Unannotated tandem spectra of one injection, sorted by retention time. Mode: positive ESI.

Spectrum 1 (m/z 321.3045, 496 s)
79.0218:7.7, 95.0572:8.9, 97.0707:11.9, 121.0751:8.9, 123.0911:12.9, 135.0905:26.6, 139.0853:7.9, 144.0162:10.3, 165.1444:9.3, 174.0338:9.3, 191.0136:11.2, 191.0465:7.7, 191.1626:8.4, 193.0639:9.6, 200.8444:9.6, 262.0959:9.6, 277.0935:9.1, 302.9311:8.2, 303.2894:10.3, 304.2899:17.3, 319.2095:11.5, 321.3068:100.0

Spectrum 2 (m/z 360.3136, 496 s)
97.0262:2.5, 108.0599:3.3, 124.0484:3.4, 133.0835:3.4, 144.0364:3.6, 145.0767:2.8, 151.1236:3.5, 163.1251:3.8, 177.1427:3.6, 179.0581:4.3, 181.0683:2.8, 191.0592:2.8, 240.2547:3.1, 269.1360:3.2, 271.1107:4.2, 275.1494:3.6, 278.1862:2.6, 319.0126:3.5, 323.2608:2.5, 333.2742:2.9, 341.2713:5.8, 360.3139:100.0

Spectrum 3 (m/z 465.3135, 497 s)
95.0207:4.0, 95.0577:5.9, 125.9990:3.6, 137.0710:3.3, 157.0998:3.6, 181.0695:4.2, 237.0904:4.4, 280.1454:3.2, 293.1681:3.7, 337.2372:3.6, 340.2896:3.4, 341.2982:4.3, 343.2832:3.6, 346.2660:3.6, 375.1478:3.4, 405.2480:5.4, 405.2920:7.5, 419.2417:3.4, 447.3673:3.4, 463.2027:5.7, 463.3540:10.6, 465.3172:100.0

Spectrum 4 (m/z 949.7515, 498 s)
151.0902:8.1, 169.1054:7.5, 175.9040:8.5, 177.1017:9.3, 177.1456:9.3, 196.1266:7.8, 209.1417:8.1, 223.1522:9.3, 253.1870:9.0, 338.3192:9.0, 341.2822:10.1, 342.2785:13.0, 359.2844:100.0, 360.2936:54.7, 371.1719:11.6, 417.2773:8.1, 493.2377:11.4, 509.9238:8.1, 561.4441:7.5, 620.5012:9.3, 665.3826:9.3, 949.7532:7.8

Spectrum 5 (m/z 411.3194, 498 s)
97.0418:14.5, 123.0154:14.5, 126.9959:16.6, 150.0457:12.7, 151.0506:100.0, 152.0564:23.3, 154.9847:20.8, 163.0880:14.5, 165.0705:15.4, 181.0421:14.5, 183.0224:13.6, 189.0695:22.4, 190.0831:15.4, 191.0872:30.8, 191.1563:20.5, 200.0582:14.8, 205.1035:27.8, 223.0790:18.1, 349.1528:12.7, 391.2950:14.2, 409.1997:24.5, 411.3148:35.6

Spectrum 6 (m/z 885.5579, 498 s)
159.0961:9.0, 185.1113:7.9, 200.8512:5.5, 357.2542:5.1, 431.1825:5.6, 447.2105:21.9, 473.2180:5.7, 475.2053:9.0, 519.2349:12.5, 520.2337:13.2, 547.2311:100.0, 548.2315:22.1, 549.2766:6.2, 579.2557:24.0, 589.2812:6.4, 606.2437:24.4, 607.2557:79.6, 608.2495:25.4, 851.6777:5.6, 864.6278:7.0, 882.4949:8.3, 885.5618:62.0

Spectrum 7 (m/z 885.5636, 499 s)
186.1035:3.3, 234.0020:3.3, 379.3191:3.6, 403.1838:3.8, 473.3187:3.3, 491.2424:4.1, 529.3120:3.3, 547.2311:35.1, 548.2327:13.5, 549.2291:3.6, 576.5209:3.2, 579.2651:9.2, 605.4178:3.4, 606.2433:15.9, 607.2505:36.0, 608.2595:17.1, 609.2735:8.3, 881.6353:4.3, 882.6023:5.2, 882.9094:3.7, 883.6371:3.8, 885.5573:100.0

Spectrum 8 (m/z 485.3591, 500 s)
79.9911:7.2, 83.0561:5.6, 125.0079:10.3, 155.0486:5.7, 181.0651:13.3, 186.0873:5.6, 195.0945:7.9, 232.0516:6.4, 237.0931:5.6, 238.1057:8.0, 239.0007:5.6, 239.1123:5.7, 261.0986:5.6, 281.2947:6.4, 283.2392:6.7, 295.1451:7.2, 341.1504:7.1, 349.2022:7.2, 373.7897:6.6, 436.7946:7.4, 483.2540:10.3, 485.3536:100.0

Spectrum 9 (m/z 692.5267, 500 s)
76.0106:8.7, 145.0781:9.1, 147.0957:6.9, 159.0956:11.7, 161.1118:19.2, 162.1149:8.0, 177.1092:7.4, 185.1132:8.5, 319.2357:7.2, 335.2201:10.6, 337.2422:24.9, 338.2505:15.5, 412.2776:100.0, 413.2797:16.8, 414.2863:9.5, 415.2814:8.9, 528.5029:24.4, 600.5078:6.6, 678.5795:11.0, 678.7851:7.4, 689.5692:9.2, 690.5376:14.6

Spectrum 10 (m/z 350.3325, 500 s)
80.9164:4.2, 95.0574:3.2, 101.0275:3.9, 118.0383:4.5, 119.0590:3.5, 123.0179:6.9, 135.0555:3.4, 140.0828:3.7, 179.1271:4.3, 181.0642:3.8, 198.1631:2.9, 205.0643:2.9, 211.0776:2.7, 239.1966:3.7, 267.2381:4.3, 283.1077:4.2, 290.1295:4.3, 291.1101:2.8, 293.1216:7.0, 294.1216:3.4, 348.1830:6.3, 350.3336:100.0

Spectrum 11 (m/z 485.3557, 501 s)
79.0240:5.8, 83.0550:4.6, 86.0663:4.8, 125.0376:4.0, 185.1159:5.5, 221.0656:5.6, 253.1296:7.4, 293.1211:6.5, 295.1417:5.2, 326.2971:5.9, 360.2171:4.2, 367.1617:4.7, 371.1945:4.1, 377.2980:4.6, 467.2723:4.1, 482.2339:5.3, 482.3555:6.8, 483.2579:12.5, 483.3050:5.3, 483.3459:13.9, 483.3759:6.9, 485.3547:100.0

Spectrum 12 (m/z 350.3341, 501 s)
86.0670:12.9, 110.9257:6.8, 112.0481:5.2, 135.0970:6.0, 137.0696:9.1, 150.0409:5.7, 163.0140:7.2, 164.0604:7.4, 173.1102:6.5, 180.0766:4.2, 196.0422:4.9, 213.1087:8.9, 223.0849:6.2, 225.0953:5.2, 235.1124:5.5, 270.2631:6.6, 277.0930:6.5, 291.1332:6.0, 312.1490:5.2, 312.3145:5.9, 348.2493:4.2, 350.3327:100.0

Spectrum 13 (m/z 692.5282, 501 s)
158.0654:28.1, 161.1050:21.0, 161.1195:21.0, 185.1106:32.8, 238.2362:21.4, 255.1967:38.7, 256.2574:33.2, 321.2318:21.8, 355.2029:25.5, 357.2779:34.3, 412.2784:69.4, 413.2789:51.3, 510.4904:72.7, 511.4957:25.1, 528.4963:100.0, 529.5066:32.5, 674.6140:20.7, 678.5701:41.7, 689.3830:21.0, 689.4646:23.6, 689.5283:32.5, 690.5443:42.8

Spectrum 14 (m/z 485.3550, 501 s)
108.9980:3.2, 109.0748:3.1, 135.0914:3.0, 143.0194:3.3, 148.9733:3.0, 165.0723:3.4, 181.0696:3.1, 190.8816:4.1, 197.0638:3.0, 209.2112:2.8, 223.0945:3.3, 225.0955:3.3, 233.2071:3.1, 271.0976:3.5, 295.1382:3.9, 321.1455:3.0, 341.2420:5.9, 398.7632:3.2, 413.3419:3.3, 483.2554:6.7, 483.3742:6.0, 485.3583:100.0

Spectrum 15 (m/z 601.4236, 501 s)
95.0555:14.6, 121.0733:13.1, 163.1243:15.2, 177.0359:47.1, 191.1563:12.0, 197.0640:12.6, 201.1339:13.7, 217.1737:13.3, 219.1891:12.2, 229.1826:23.5, 245.2090:12.0, 334.2211:12.0, 348.2457:12.6, 366.2536:12.0, 407.3607:84.9, 408.3562:22.0, 409.3730:11.6, 586.4780:17.2, 598.4554:45.5, 599.3962:13.1, 599.4618:100.0, 601.4249:25.9

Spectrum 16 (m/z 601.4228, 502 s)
109.0753:9.5, 145.0027:8.3, 147.0937:7.7, 161.1165:6.6, 177.0354:62.0, 181.0609:10.9, 187.1277:8.0, 189.1428:6.5, 201.1437:7.5, 220.1955:8.2, 229.1804:8.4, 267.1929:7.4, 334.2312:7.7, 345.1507:6.7, 366.2610:11.3, 407.3580:26.3, 584.5414:6.7, 586.4395:19.1, 598.4617:11.0, 598.5209:7.0, 599.3285:7.1, 599.4633:100.0

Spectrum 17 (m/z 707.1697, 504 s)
115.0494:6.2, 123.0878:7.4, 135.0956:6.5, 137.0721:4.7, 137.1072:4.8, 153.8817:5.1, 173.1146:7.9, 194.0349:6.8, 198.0991:5.7, 285.1241:4.8, 309.2430:7.0, 310.2480:5.4, 356.0606:5.0, 412.3080:5.9, 426.2511:4.8, 447.1094:6.2, 514.9910:5.2, 648.4318:5.8, 704.3947:5.8, 704.5299:7.0, 705.6196:5.9, 707.1704:100.0

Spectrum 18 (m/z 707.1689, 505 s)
147.0425:4.6, 207.0112:2.4, 208.0169:2.8, 223.0459:2.8, 238.1638:2.6, 255.1065:2.9, 279.0864:2.4, 281.0370:2.6, 283.0298:2.4, 355.0606:2.8, 356.0735:3.3, 358.0539:3.2, 371.0934:3.6, 372.0910:3.1, 373.0886:5.4, 430.2926:2.4, 446.1162:2.9, 447.1106:3.9, 692.5611:5.5, 705.4880:3.5, 705.5259:3.6, 707.1671:100.0

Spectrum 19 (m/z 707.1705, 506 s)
161.1068:1.6, 207.0142:1.9, 209.1185:1.1, 223.0483:2.7, 225.0268:2.3, 225.1495:1.1, 281.0363:3.7, 282.0413:1.0, 300.0548:2.8, 323.1337:1.2, 355.0589:1.4, 357.0596:1.7, 371.0928:1.8, 372.0901:1.8, 373.0940:2.9, 409.3141:1.3, 430.0924:1.4, 431.0718:1.3, 692.5619:1.1, 703.5143:1.5, 704.5253:1.9, 707.1716:100.0

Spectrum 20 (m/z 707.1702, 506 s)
225.0419:1.8, 226.0271:1.0, 266.9888:1.4, 281.0356:1.5, 283.0357:1.4, 299.0498:1.2, 309.2477:0.9, 355.0608:1.3, 356.0601:1.2, 357.0595:2.1, 358.0553:0.9, 371.0910:2.6, 372.0901:3.0, 373.0957:3.1, 430.2854:1.0, 431.0866:1.0, 446.1223:1.2, 447.1199:1.3, 704.4944:1.3, 705.4235:0.9, 705.5020:1.1, 707.1708:100.0

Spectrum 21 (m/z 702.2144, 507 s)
177.1039:19.8, 207.0126:36.1, 208.9995:24.6, 223.0457:49.9, 225.0267:43.1, 226.1196:19.8, 266.9850:64.9, 281.0400:33.8, 284.9986:25.1, 341.0095:41.4, 355.0624:76.5, 371.0973:100.0, 372.0931:35.1, 416.3094:34.8, 429.0761:36.8, 430.0829:27.1, 431.0852:30.8, 445.1144:80.7, 446.1175:31.6, 447.1067:42.8, 699.4657:29.1, 699.9698:23.8

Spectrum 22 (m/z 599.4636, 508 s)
97.0362:3.6, 123.0907:2.4, 164.8973:2.2, 180.0820:3.8, 216.0813:2.4, 253.1971:2.7, 275.1835:2.2, 294.1306:2.2, 313.1175:4.0, 317.1915:2.3, 319.2128:2.4, 320.2164:2.7, 337.1826:2.4, 356.2141:3.0, 407.2641:2.1, 561.5561:2.4, 579.3581:2.5, 586.4500:2.1, 597.3810:3.1, 597.4481:24.7, 597.5116:5.8, 599.4670:100.0

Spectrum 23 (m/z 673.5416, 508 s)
119.0596:8.9, 149.1103:7.7, 215.1648:7.4, 263.2216:8.6, 279.2199:6.6, 281.2357:17.4, 282.2393:7.5, 297.2291:11.6, 299.2473:7.2, 309.2423:10.8, 337.2431:10.1, 339.2589:14.4, 355.2548:46.6, 356.2583:14.6, 357.2712:100.0, 358.2735:23.5, 373.2678:31.8, 374.2679:12.7, 375.2829:10.2, 376.2851:12.9, 637.5201:11.4, 656.5253:9.9

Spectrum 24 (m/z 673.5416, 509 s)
125.0714:9.4, 149.1086:10.8, 159.0934:9.2, 187.1277:8.4, 213.1468:13.4, 245.1409:9.2, 263.2238:18.3, 279.2192:12.8, 281.2375:12.6, 297.2283:8.5, 309.2477:21.6, 337.2412:13.9, 339.2585:12.8, 355.2544:100.0, 356.2597:17.8, 357.2690:73.1, 358.2764:13.1, 373.2655:64.2, 374.2698:13.0, 375.2811:12.8, 637.5217:15.0, 656.5369:9.9

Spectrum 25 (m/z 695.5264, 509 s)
117.0307:3.4, 121.0740:2.8, 168.0787:2.6, 175.1274:2.6, 215.1558:2.3, 227.1608:2.7, 243.1881:2.3, 255.1956:4.4, 319.2362:2.5, 367.2662:2.8, 412.2777:11.0, 414.2941:8.7, 415.2951:3.4, 659.4117:2.3, 678.5809:3.2, 679.5828:2.3, 680.6113:3.5, 692.5778:2.6, 693.4416:2.5, 693.4999:4.5, 693.5997:2.9, 695.5216:100.0

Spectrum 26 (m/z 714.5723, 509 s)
76.0064:6.5, 147.0952:11.4, 149.1106:7.4, 159.0929:6.3, 161.1099:13.5, 189.1454:10.2, 201.1592:6.3, 211.1318:6.9, 215.1585:15.3, 339.2632:13.7, 340.2603:10.5, 413.2833:7.0, 414.2929:100.0, 415.2980:28.5, 416.2994:8.0, 556.5290:11.0, 694.5854:16.2, 696.5766:13.2, 697.5566:7.8, 710.5012:7.5, 711.4999:9.9, 712.5485:8.3

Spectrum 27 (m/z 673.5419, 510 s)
145.0792:6.8, 199.1301:6.1, 201.1457:5.7, 245.1400:12.2, 279.2213:15.6, 281.2342:7.1, 283.2495:10.4, 297.2324:10.5, 298.2383:6.6, 309.2458:35.8, 315.2374:6.0, 337.2422:21.0, 355.2549:100.0, 356.2592:32.1, 357.2729:19.6, 358.2733:8.6, 373.2666:64.8, 374.2675:16.1, 637.5205:17.5, 638.5252:5.9, 655.5303:14.0, 656.5349:5.5

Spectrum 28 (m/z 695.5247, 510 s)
76.0084:1.5, 109.0729:2.9, 118.0630:1.4, 147.0954:2.5, 159.0984:1.2, 161.1113:1.8, 171.0925:1.3, 185.1089:1.5, 203.1661:1.2, 255.1937:1.9, 321.2468:1.4, 337.2210:2.9, 379.2903:1.3, 395.2478:2.3, 412.2793:2.2, 414.2967:3.6, 416.3178:1.3, 679.5947:2.5, 692.5228:2.2, 693.5066:1.6, 693.5343:1.5, 695.5236:100.0

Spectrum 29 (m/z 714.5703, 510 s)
149.1124:4.7, 153.0323:5.2, 158.0568:4.6, 161.1105:6.4, 165.0733:5.1, 175.1292:6.0, 185.1130:7.9, 201.1450:10.7, 252.1447:5.4, 284.8041:4.8, 321.2469:8.4, 339.2592:9.5, 414.2941:100.0, 415.2980:33.5, 694.5932:7.1, 696.5672:8.8, 696.5975:12.8, 711.4634:5.3, 711.5084:12.5, 712.1738:4.5, 712.5175:8.7, 714.5669:14.2

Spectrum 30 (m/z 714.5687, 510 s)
76.0083:5.4, 133.0762:5.9, 135.0961:5.6, 203.1609:6.1, 211.1333:6.3, 264.2520:5.0, 311.2643:4.8, 321.2462:12.7, 322.2778:5.2, 339.2569:26.8, 414.2948:100.0, 415.2964:38.1, 416.3004:8.5, 417.2283:6.3, 554.5124:6.1, 693.5933:7.9, 695.5905:4.7, 696.5938:8.8, 710.9861:5.5, 711.5310:9.8, 712.5416:7.4, 714.5716:7.9

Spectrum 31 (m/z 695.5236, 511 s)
121.0742:0.9, 163.1257:0.7, 243.1974:0.7, 323.2480:0.8, 324.2513:0.8, 337.2242:2.9, 395.2541:1.1, 396.2451:0.9, 412.2809:1.5, 414.2984:1.3, 415.2949:1.7, 416.3127:1.0, 421.9361:0.8, 675.5524:0.9, 677.5842:0.7, 678.5789:3.0, 679.5914:1.4, 692.4612:0.9, 692.5840:2.2, 693.5032:3.3, 693.5677:1.4, 695.5229:100.0

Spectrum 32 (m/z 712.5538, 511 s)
76.0085:5.5, 149.1102:5.3, 158.0579:5.4, 211.1287:4.3, 321.2500:8.5, 337.2420:4.2, 339.2555:17.8, 414.2930:100.0, 415.2981:33.4, 416.2986:8.0, 428.2751:5.2, 692.5679:4.5, 694.5542:7.3, 696.5569:5.6, 697.5850:5.5, 709.1731:9.5, 710.5121:9.5

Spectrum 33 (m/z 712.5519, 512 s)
135.0922:5.0, 147.0931:9.0, 159.0961:7.1, 161.1107:6.4, 175.1319:4.8, 177.1043:6.4, 321.2468:6.7, 339.2572:11.0, 340.2606:4.5, 414.2944:100.0, 415.2978:25.1, 416.3087:5.0, 694.5311:6.6, 694.5683:5.8, 695.5501:5.5, 696.6050:5.7, 710.5089:6.6

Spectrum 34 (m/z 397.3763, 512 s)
135.0940:41.6, 147.0958:20.5, 149.1125:21.0, 151.0534:15.1, 161.1085:17.4, 163.1328:11.2, 164.1312:11.4, 183.0227:12.7, 189.1443:18.4, 195.0682:10.4, 207.0792:18.2, 222.1030:11.4, 237.0954:9.9, 239.2293:11.7, 287.1133:11.4, 293.1650:12.0, 299.1018:15.3, 339.3269:10.1, 363.1775:10.1, 395.1741:23.9, 395.2029:16.1, 397.3753:100.0

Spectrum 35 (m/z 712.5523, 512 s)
161.1110:4.4, 339.2594:10.5, 414.2960:100.0, 415.2993:32.3, 416.2990:6.7, 554.5170:4.6, 694.5405:6.0, 696.5797:5.8, 710.1668:4.2, 710.5062:7.1

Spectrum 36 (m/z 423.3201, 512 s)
80.9161:10.5, 81.0387:33.0, 95.0580:15.9, 109.0761:14.5, 121.0773:9.7, 123.0153:14.3, 125.0310:10.5, 154.9865:18.5, 164.0646:9.1, 165.0696:100.0, 166.0733:10.2, 183.0213:74.7, 203.0886:8.9, 203.1590:12.9, 205.1036:9.7, 222.0695:8.5, 231.1151:8.5, 235.1097:11.1, 272.1550:8.8, 274.1803:9.6, 421.1897:12.5, 421.2217:13.6

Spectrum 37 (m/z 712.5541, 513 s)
119.0587:4.3, 161.1094:4.9, 175.1292:4.1, 201.1459:4.7, 215.1598:7.2, 229.1829:4.5, 257.1753:4.3, 321.2457:7.1, 339.2578:17.7, 414.2941:100.0, 415.2990:31.1, 416.3066:14.5, 554.5114:7.0, 694.5619:5.4, 695.5530:4.3, 696.5869:4.5, 710.1804:4.1, 710.5249:4.4, 712.5628:5.4

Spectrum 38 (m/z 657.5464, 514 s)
147.0933:6.8, 149.1105:4.3, 201.1477:4.4, 215.1619:6.0, 261.1718:5.2, 265.2406:5.6, 283.2506:26.0, 284.2543:8.3, 339.2584:5.3, 357.2700:100.0, 358.2752:18.1, 655.4922:5.3

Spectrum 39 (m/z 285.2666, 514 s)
83.0550:4.1, 257.2350:100.0, 258.2370:13.5, 275.2461:14.9, 285.2675:41.7

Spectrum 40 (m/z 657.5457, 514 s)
215.1626:5.4, 247.1548:5.4, 261.1701:6.2, 265.2393:5.9, 283.2500:28.4, 284.2554:5.8, 357.2710:100.0, 358.2736:23.5

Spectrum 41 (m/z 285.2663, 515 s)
85.0698:5.8, 89.0287:6.5, 95.0565:4.9, 97.0355:4.4, 257.2350:100.0, 258.2379:28.6, 275.2458:12.7, 285.2668:38.5

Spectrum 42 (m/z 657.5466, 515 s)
201.1469:9.2, 215.1619:4.4, 249.1715:4.9, 261.1697:5.1, 265.2378:7.0, 283.2531:28.7, 284.2543:7.2, 357.2707:100.0, 358.2729:31.8, 655.4895:6.8

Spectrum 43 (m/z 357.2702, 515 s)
109.0738:8.5, 147.0966:13.3, 156.9914:7.8, 159.0944:9.7, 161.1104:9.2, 163.1264:8.0, 171.0993:8.7, 172.1029:9.4, 179.1347:10.9, 187.1275:8.0, 207.1182:8.3, 209.1135:8.7, 248.1608:8.8, 257.2271:8.8, 261.1692:8.1, 293.1680:9.4, 296.1418:8.0, 310.2977:7.3, 325.8566:8.5, 355.1548:17.7, 355.2585:8.7, 357.2722:100.0

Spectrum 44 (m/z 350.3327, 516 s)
86.0652:2.2, 117.0048:1.2, 126.9510:1.2, 135.0540:1.4, 137.0325:2.7, 140.0820:2.4, 149.1024:1.3, 164.0630:1.6, 187.0750:1.6, 195.0521:1.2, 213.0913:1.3, 219.0848:2.3, 223.0717:2.0, 237.0532:1.3, 256.2494:1.6, 277.1208:2.0, 281.1797:1.5, 291.1049:1.6, 293.0832:1.4, 293.1327:3.6, 348.1776:1.4, 350.3331:100.0

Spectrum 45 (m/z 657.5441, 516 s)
121.0749:8.0, 147.0932:11.9, 161.1129:4.3, 197.1200:4.6, 201.1477:4.5, 215.1645:5.5, 247.1528:4.3, 266.2409:4.2, 279.2201:5.2, 283.2499:23.3, 284.2553:5.7, 308.2443:6.1, 339.2533:5.8, 357.2704:100.0, 358.2731:33.1, 619.4381:6.7, 621.4474:6.4, 623.3952:4.8, 624.4064:4.8, 637.5178:4.8, 638.6058:8.0, 655.4872:22.4

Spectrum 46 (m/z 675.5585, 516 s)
133.0755:4.5, 135.0967:5.2, 149.1080:6.6, 161.1098:6.0, 163.1297:4.2, 175.1249:6.1, 197.0578:4.7, 201.1402:4.2, 243.1953:7.0, 255.1923:4.5, 261.1676:6.0, 283.2519:12.0, 303.1801:4.1, 316.0622:4.3, 317.2570:5.2, 321.2498:5.2, 339.2562:6.0, 340.2561:4.1, 357.2712:100.0, 358.2712:20.5, 435.2771:4.1, 659.5184:7.7

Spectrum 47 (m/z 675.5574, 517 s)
99.0521:4.9, 149.1096:8.8, 161.1106:4.8, 175.1264:4.6, 275.1891:4.4, 283.2514:15.7, 339.2572:5.7, 357.2722:100.0, 358.2719:21.9, 673.5941:4.7

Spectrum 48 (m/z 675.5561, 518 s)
159.0923:4.1, 261.1694:4.4, 283.2515:9.0, 299.2453:5.8, 339.2604:6.3, 357.2702:100.0, 358.2732:23.0, 359.2726:4.4, 673.5330:4.7

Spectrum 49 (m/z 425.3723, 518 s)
95.0549:24.8, 109.0732:19.1, 123.0149:14.0, 135.0925:13.3, 136.0973:6.6, 137.1106:8.7, 139.0889:11.3, 149.1107:10.0, 154.9904:8.2, 163.1312:15.4, 183.0213:21.5, 193.1413:19.1, 195.1570:7.4, 205.1784:7.3, 207.1566:16.3, 217.1802:8.5, 219.1590:10.3, 231.1960:35.3, 259.2255:7.8, 423.1935:20.7, 423.2296:12.0, 425.3715:100.0

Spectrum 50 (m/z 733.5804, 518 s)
119.0605:7.6, 135.0952:8.8, 159.0934:7.9, 161.1133:15.4, 163.1288:8.0, 173.1086:8.4, 181.1011:7.3, 195.1209:10.8, 209.1326:7.5, 215.1599:7.1, 244.1474:7.3, 247.1519:7.8, 263.1935:7.6, 275.1908:10.6, 357.2684:100.0, 358.2737:36.4, 359.2906:9.7, 620.4214:8.6, 730.5131:8.1, 730.5832:8.5, 731.5703:15.9, 733.5812:12.3

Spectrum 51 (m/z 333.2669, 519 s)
97.0345:12.2, 98.9966:12.2, 117.0487:11.5, 151.0877:10.3, 179.0449:11.8, 184.1473:11.5, 193.0690:10.9, 195.0859:10.9, 204.0873:12.2, 214.2405:9.7, 217.0826:12.2, 225.0446:10.9, 231.0773:10.6, 242.2553:10.3, 256.8545:10.0, 273.0936:10.0, 275.1485:10.6, 277.1572:12.2, 299.2582:9.7, 308.1387:15.3, 317.2009:12.8, 333.2660:100.0

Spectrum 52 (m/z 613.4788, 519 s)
95.0560:8.3, 115.0611:6.2, 119.0579:4.7, 128.1169:4.8, 217.0919:4.6, 263.2251:5.1, 271.1103:4.9, 282.2726:5.3, 309.1572:5.2, 341.1369:5.0, 365.3066:6.2, 369.2984:6.5, 399.2967:6.4, 484.3864:5.8, 569.5341:5.2, 592.0489:5.2, 595.4567:7.1, 600.4644:5.6, 610.4307:5.4, 611.3494:5.9, 611.5419:12.7, 613.4799:100.0

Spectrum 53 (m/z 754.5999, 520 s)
147.0940:13.7, 159.0970:7.9, 161.1109:7.2, 165.0703:7.5, 178.1040:10.1, 255.1971:20.3, 256.2047:13.4, 535.4559:6.2, 539.4817:6.0, 647.5492:6.3, 648.5421:6.5, 676.5641:15.3, 677.5660:9.1, 693.5667:9.1, 694.5820:50.7, 695.5780:23.8, 696.5922:15.6, 697.5978:6.1, 736.5898:13.6, 737.5944:7.9, 752.5704:9.5, 754.6010:100.0

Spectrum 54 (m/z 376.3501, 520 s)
80.9160:2.9, 94.0431:3.0, 102.0265:3.8, 112.0511:3.0, 115.0522:3.2, 126.0667:3.3, 138.0654:3.0, 140.0907:4.3, 157.0680:5.9, 164.0197:3.8, 193.1063:3.5, 250.2015:5.4, 259.1655:3.2, 261.1998:3.3, 279.2151:3.2, 289.0961:3.5, 289.2408:3.8, 321.1568:3.4, 348.3539:6.5, 355.2717:4.3, 357.1642:3.0, 376.3488:100.0

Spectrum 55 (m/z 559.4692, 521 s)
83.0557:8.1, 95.0571:8.7, 108.0600:6.3, 109.0727:7.1, 137.1088:10.1, 161.1096:6.8, 169.0853:5.6, 179.0865:8.8, 264.2563:10.7, 265.2097:6.9, 267.1220:5.9, 287.1245:6.6, 349.1940:6.0, 357.2580:9.1, 389.3228:7.0, 415.3577:5.9, 542.4763:9.9, 556.4528:9.6, 557.2958:16.7, 557.4152:7.5, 557.4557:46.8, 559.4706:100.0

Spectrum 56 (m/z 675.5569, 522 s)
283.2512:24.1, 284.2581:5.5, 321.2477:4.1, 339.2615:10.1, 357.2711:100.0, 358.2746:23.4, 375.2818:6.3

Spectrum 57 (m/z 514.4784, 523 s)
95.0553:4.6, 109.0726:5.7, 142.0031:22.1, 143.0080:5.5, 165.0340:5.0, 209.0589:4.7, 212.2227:5.2, 224.2213:20.9, 225.2234:4.9, 242.2325:18.0, 243.2440:7.8, 255.1011:5.6, 260.2460:5.9, 272.2443:9.4, 422.4639:5.0, 478.4519:7.7, 479.4731:5.6, 496.4702:100.0, 497.4727:14.9, 498.4730:6.0, 511.4131:7.6, 514.4807:53.4

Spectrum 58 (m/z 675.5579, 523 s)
215.1623:4.2, 247.1559:4.0, 261.1709:4.1, 283.2513:25.7, 284.2527:5.1, 339.2584:7.7, 357.2697:100.0, 358.2742:25.7, 359.2784:4.0, 375.2807:7.3

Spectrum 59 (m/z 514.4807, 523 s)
81.0385:7.7, 123.0966:5.4, 135.0903:7.1, 139.0509:6.6, 142.0038:26.6, 212.2175:8.5, 224.2219:24.2, 225.2262:5.9, 242.2316:37.3, 243.2345:7.9, 252.2518:5.4, 253.2013:6.0, 260.2516:5.6, 272.2427:6.6, 282.2697:7.1, 293.1321:6.4, 478.4596:13.6, 479.4607:7.2, 496.4711:91.2, 497.4749:23.2, 511.2397:5.0, 514.4792:100.0

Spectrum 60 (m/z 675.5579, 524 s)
261.1709:4.6, 265.2397:4.2, 283.2509:27.6, 284.2558:5.6, 339.2586:10.0, 357.2708:100.0, 358.2742:28.8, 375.2814:8.2

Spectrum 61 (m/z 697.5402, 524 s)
147.0969:1.7, 187.1283:0.9, 255.1928:1.4, 266.1578:1.0, 323.2442:5.0, 353.1504:1.1, 397.2634:2.3, 398.2619:1.0, 412.2736:1.6, 413.2809:1.8, 414.2868:2.3, 415.3098:1.2, 416.3117:2.1, 678.5795:1.5, 680.5741:0.9, 694.4669:1.1, 694.5215:1.3, 694.5792:1.1, 694.6210:1.0, 695.4764:1.3, 695.5267:2.2, 697.5389:100.0

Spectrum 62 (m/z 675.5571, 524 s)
283.2507:25.5, 284.2539:5.4, 339.2596:10.2, 357.2704:100.0, 358.2744:24.5, 375.2832:7.9

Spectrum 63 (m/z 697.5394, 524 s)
137.1096:0.6, 147.0962:1.0, 159.0942:0.7, 161.1101:0.7, 223.7889:0.6, 237.0973:0.8, 255.2021:0.8, 323.2437:4.6, 324.2476:1.5, 325.2626:0.7, 337.2433:0.5, 397.2601:2.0, 412.2768:1.0, 414.2911:1.6, 416.3066:0.7, 676.5623:0.5, 678.5732:1.0, 695.5076:1.4, 697.5397:100.0

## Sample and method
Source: Homo sapiens
Instrument: maXis
Run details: material: feces on swab; treatment: storage in 95% ethanol
Project: 20200205 FecalKit LCMS Evaluation
